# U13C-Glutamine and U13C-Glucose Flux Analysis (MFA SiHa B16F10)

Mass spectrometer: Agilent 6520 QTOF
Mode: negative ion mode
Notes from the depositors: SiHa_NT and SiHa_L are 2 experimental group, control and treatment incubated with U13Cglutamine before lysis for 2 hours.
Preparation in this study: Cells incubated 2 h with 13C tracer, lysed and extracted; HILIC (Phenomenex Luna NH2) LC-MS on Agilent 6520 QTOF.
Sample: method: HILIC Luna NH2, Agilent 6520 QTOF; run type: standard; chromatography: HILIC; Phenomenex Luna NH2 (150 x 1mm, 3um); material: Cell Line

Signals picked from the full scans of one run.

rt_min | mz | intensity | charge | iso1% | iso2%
29.76 | 318.887 | 8.1e2 | - | - | -
29.76 | 261.125 | 8.0e2 | - | - | -
29.76 | 416.267 | 8.0e2 | - | - | -
29.78 | 287.912 | 1.1e3 | - | - | -
29.78 | 330.989 | 7.8e2 | - | - | -
29.80 | 441.130 | 2.0e3 | - | - | -
29.80 | 367.246 | 1.1e3 | - | - | -
29.80 | 209.933 | 9.8e2 | - | - | -
29.80 | 257.922 | 8.1e2 | - | - | -
29.80 | 448.256 | 8.0e2 | - | - | -
29.81 | 415.874 | 8.8e2 | - | - | -
29.81 | 461.280 | 8.3e2 | - | - | -
29.81 | 354.856 | 8.0e2 | - | - | -
29.83 | 264.009 | 1.2e3 | - | - | -
29.83 | 325.028 | 1.1e3 | - | - | -
29.83 | 434.972 | 1.0e3 | - | - | -
29.83 | 279.159 | 8.9e2 | - | - | -
29.85 | 407.265 | 9.6e2 | - | - | -
29.86 | 795.314 | 1.2e3 | - | - | -
29.86 | 279.163 | 9.5e2 | - | - | -
29.86 | 263.106 | 8.3e2 | - | - | -
29.86 | 366.889 | 7.8e2 | - | - | -
29.88 | 407.156 | 7.7e2 | - | - | -
29.90 | 194.904 | 1.5e3 | - | - | -
29.90 | 171.138 | 9.5e2 | - | - | -
29.90 | 259.918 | 8.4e2 | - | - | -
29.91 | 267.146 | 1.6e3 | - | - | -
29.93 | 997.014 | 1.4e3 | - | - | -
29.93 | 176.929 | 8.7e2 | - | - | -
29.95 | 291.101 | 1.0e3 | - | - | -
29.95 | 311.903 | 8.7e2 | - | - | -
29.96 | 334.147 | 8.9e2 | - | - | -
29.96 | 830.286 | 7.8e2 | - | - | -
29.96 | 272.107 | 7.6e2 | - | - | -
29.96 | 458.826 | 7.6e2 | - | - | -
30.01 | 195.035 | 1.3e3 | - | - | -
30.03 | 997.018 | 9.7e2 | - | - | -
30.03 | 455.834 | 8.8e2 | - | - | -
30.03 | 287.909 | 8.6e2 | - | - | -
30.05 | 519.105 | 7.6e2 | - | - | -
30.08 | 261.127 | 8.3e2 | - | - | -
30.10 | 552.818 | 1.2e3 | - | - | -
30.10 | 312.985 | 1.0e3 | - | - | -
30.10 | 461.286 | 7.9e2 | - | - | -
30.11 | 393.291 | 8.7e2 | - | - | -
30.13 | 326.029 | 1.7e3 | 1 | 34 | -
30.15 | 325.026 | 1.5e3 | - | - | -
30.15 | 253.018 | 1.4e3 | - | - | -
30.15 | 329.095 | 9.7e2 | - | - | -
30.15 | 354.856 | 9.6e2 | - | - | -
30.16 | 443.133 | 9.1e2 | - | - | -
30.18 | 829.284 | 1.3e3 | - | - | -
30.18 | 192.070 | 1.2e3 | - | - | -
30.21 | 831.283 | 1.0e3 | 1 | 55 | -
30.23 | 261.057 | 8.6e2 | - | - | -
30.25 | 795.308 | 1.3e3 | - | - | -
30.25 | 265.005 | 8.9e2 | - | - | -
30.26 | 830.291 | 1.1e3 | - | - | -
30.26 | 312.902 | 9.0e2 | - | - | -
30.26 | 241.219 | 8.8e2 | - | - | -
30.26 | 448.263 | 7.6e2 | - | - | -
30.28 | 312.984 | 7.8e2 | - | - | -
30.30 | 443.130 | 1.3e3 | - | - | -
30.30 | 257.926 | 8.9e2 | - | - | -
30.35 | 291.101 | 1.0e3 | - | - | -
30.36 | 599.234 | 1.5e3 | - | - | -
30.36 | 176.927 | 9.0e2 | - | - | -
30.38 | 458.830 | 1.0e3 | - | - | -
30.38 | 1030.011 | 7.7e2 | - | - | -
30.40 | 241.215 | 9.0e2 | - | - | -
30.41 | 285.046 | 1.4e3 | - | - | -
30.41 | 261.127 | 8.3e2 | - | - | -
30.41 | 277.120 | 7.9e2 | - | - | -
30.45 | 333.268 | 7.9e2 | - | - | -
30.46 | 134.973 | 9.8e2 | - | - | -
30.48 | 367.242 | 1.1e3 | - | - | -
30.48 | 291.097 | 8.2e2 | - | - | -
30.50 | 318.885 | 7.7e2 | - | - | -
30.51 | 241.218 | 8.9e2 | - | - | -
30.53 | 356.994 | 1.6e3 | - | - | -
30.53 | 311.901 | 8.5e2 | - | - | -
30.53 | 416.270 | 8.2e2 | - | - | -
30.55 | 361.187 | 8.2e2 | - | - | -
30.56 | 465.147 | 1.7e3 | - | - | -
30.56 | 479.301 | 8.0e2 | - | - | -
30.58 | 199.171 | 8.2e2 | - | - | -
30.60 | 195.038 | 9.7e2 | - | - | -
30.60 | 287.911 | 9.3e2 | - | - | -
30.61 | 334.142 | 1.1e3 | - | - | -
30.61 | 212.077 | 9.1e2 | - | - | -
30.65 | 253.020 | 1.3e3 | - | - | -
30.65 | 407.156 | 9.1e2 | - | - | -
30.65 | 312.902 | 8.2e2 | - | - | -
30.66 | 265.004 | 9.0e2 | - | - | -
30.68 | 434.969 | 9.4e2 | - | - | -
30.68 | 168.961 | 9.4e2 | - | - | -
30.71 | 318.148 | 1.2e3 | - | - | -
30.71 | 389.312 | 1.2e3 | - | - | -
30.73 | 199.167 | 8.0e2 | - | - | -
30.75 | 440.870 | 8.4e2 | - | - | -
30.76 | 253.021 | 1.6e3 | - | - | -
30.76 | 257.923 | 8.2e2 | - | - | -
30.78 | 227.201 | 1.9e3 | - | - | -
30.80 | 233.047 | 1.6e3 | - | - | -
30.80 | 325.028 | 1.3e3 | - | - | -
30.81 | 177.041 | 2.1e3 | - | - | -
30.81 | 691.974 | 8.3e2 | - | - | -
30.83 | 267.146 | 9.5e2 | - | - | -
30.83 | 138.936 | 8.3e2 | - | - | -
30.85 | 338.896 | 1.8e3 | - | - | -
30.85 | 463.321 | 9.8e2 | - | - | -
30.85 | 150.931 | 9.5e2 | - | - | -
30.86 | 195.037 | 9.2e2 | - | - | -
30.86 | 209.068 | 9.1e2 | - | - | -
30.88 | 194.932 | 2.0e3 | - | - | -
30.88 | 389.307 | 1.3e3 | - | - | -
30.88 | 294.888 | 9.7e2 | - | - | -
30.88 | 311.901 | 7.8e2 | - | - | -
30.90 | 436.967 | 1.5e3 | - | - | -
30.90 | 291.095 | 7.9e2 | - | - | -
30.95 | 290.064 | 8.8e2 | - | - | -
30.98 | 263.104 | 8.0e2 | - | - | -
30.98 | 416.265 | 8.0e2 | - | - | -
31.00 | 433.287 | 8.2e2 | - | - | -
31.00 | 442.134 | 8.1e2 | - | - | -
31.03 | 291.101 | 8.5e2 | - | - | -
31.03 | 312.904 | 8.4e2 | - | - | -
31.06 | 234.920 | 1.4e3 | - | - | -
31.06 | 514.944 | 8.6e2 | - | - | -
31.08 | 212.076 | 9.3e2 | - | - | -
31.10 | 235.179 | 1.3e3 | - | - | -
31.13 | 199.172 | 7.7e2 | - | - | -
31.15 | 463.320 | 1.2e3 | - | - | -
31.15 | 442.132 | 7.9e2 | - | - | -
31.16 | 150.934 | 1.1e3 | - | - | -
31.18 | 465.152 | 1.7e3 | - | - | -
31.20 | 326.031 | 1.3e3 | - | - | -
31.20 | 209.934 | 8.0e2 | - | - | -
31.21 | 267.144 | 9.5e2 | - | - | -
31.25 | 436.970 | 1.6e3 | - | - | -
31.25 | 241.215 | 7.7e2 | - | - | -
31.28 | 263.104 | 7.7e2 | - | - | -
31.30 | 194.936 | 1.8e3 | - | - | -
31.30 | 272.100 | 1.1e3 | - | - | -
31.30 | 267.147 | 1.0e3 | - | - | -
31.30 | 958.974 | 9.3e2 | - | - | -
31.30 | 293.893 | 8.4e2 | - | - | -
31.31 | 261.127 | 7.8e2 | - | - | -
31.33 | 412.823 | 1.5e3 | - | - | -
31.33 | 152.930 | 9.5e2 | - | - | -
31.33 | 333.265 | 7.7e2 | - | - | -
31.35 | 412.827 | 1.5e3 | - | - | -
31.36 | 691.977 | 8.7e2 | - | - | -
31.36 | 202.054 | 7.9e2 | - | - | -
31.38 | 536.808 | 8.6e2 | - | - | -
31.38 | 1030.014 | 8.0e2 | - | - | -
31.38 | 199.168 | 7.7e2 | - | - | -
31.38 | 939.996 | 7.6e2 | - | - | -
31.40 | 193.052 | 1.8e3 | - | - | -
31.41 | 439.116 | 1.5e3 | - | - | -
31.43 | 552.812 | 9.3e2 | - | - | -
31.43 | 458.829 | 7.7e2 | - | - | -
31.43 | 514.944 | 7.6e2 | - | - | -
31.45 | 389.308 | 1.4e3 | - | - | -
31.46 | 214.911 | 8.0e2 | - | - | -
31.50 | 367.243 | 1.1e3 | - | - | -
31.50 | 430.834 | 7.7e2 | - | - | -
31.50 | 312.983 | 7.6e2 | - | - | -
31.51 | 277.119 | 9.9e2 | - | - | -
31.53 | 289.061 | 1.9e3 | - | - | -
31.55 | 141.015 | 9.3e2 | - | - | -
31.56 | 294.890 | 8.8e2 | - | - | -
31.58 | 406.158 | 1.9e3 | - | - | -
31.60 | 285.046 | 1.5e3 | - | - | -
31.60 | 212.077 | 9.4e2 | - | - | -
31.63 | 332.270 | 1.7e3 | - | - | -
31.63 | 274.881 | 1.1e3 | - | - | -
31.65 | 435.083 | 1.3e3 | - | - | -
31.66 | 195.039 | 8.8e2 | - | - | -
31.66 | 264.009 | 8.8e2 | - | - | -
31.66 | 329.097 | 7.7e2 | - | - | -
31.70 | 194.931 | 2.0e3 | - | - | -
31.70 | 332.267 | 1.5e3 | 1 | 33 | -
31.70 | 293.889 | 1.1e3 | - | - | -
31.70 | 330.990 | 8.0e2 | - | - | -
31.71 | 209.933 | 1.1e3 | - | - | -
31.73 | 214.912 | 8.6e2 | - | - | -
31.73 | 958.972 | 8.6e2 | - | - | -
31.73 | 196.904 | 8.3e2 | - | - | -
31.75 | 434.972 | 9.9e2 | - | - | -
31.75 | 134.972 | 9.1e2 | - | - | -
31.76 | 286.100 | 8.7e2 | - | - | -
31.78 | 325.032 | 1.2e3 | - | - | -
31.83 | 727.991 | 8.2e2 | - | - | -
31.85 | 150.932 | 1.1e3 | - | - | -
31.86 | 176.929 | 9.7e2 | - | - | -
31.86 | 536.804 | 8.4e2 | - | - | -
31.88 | 267.146 | 8.6e2 | - | - | -
31.90 | 275.104 | 1.7e3 | - | - | -
31.90 | 241.218 | 8.7e2 | - | - | -
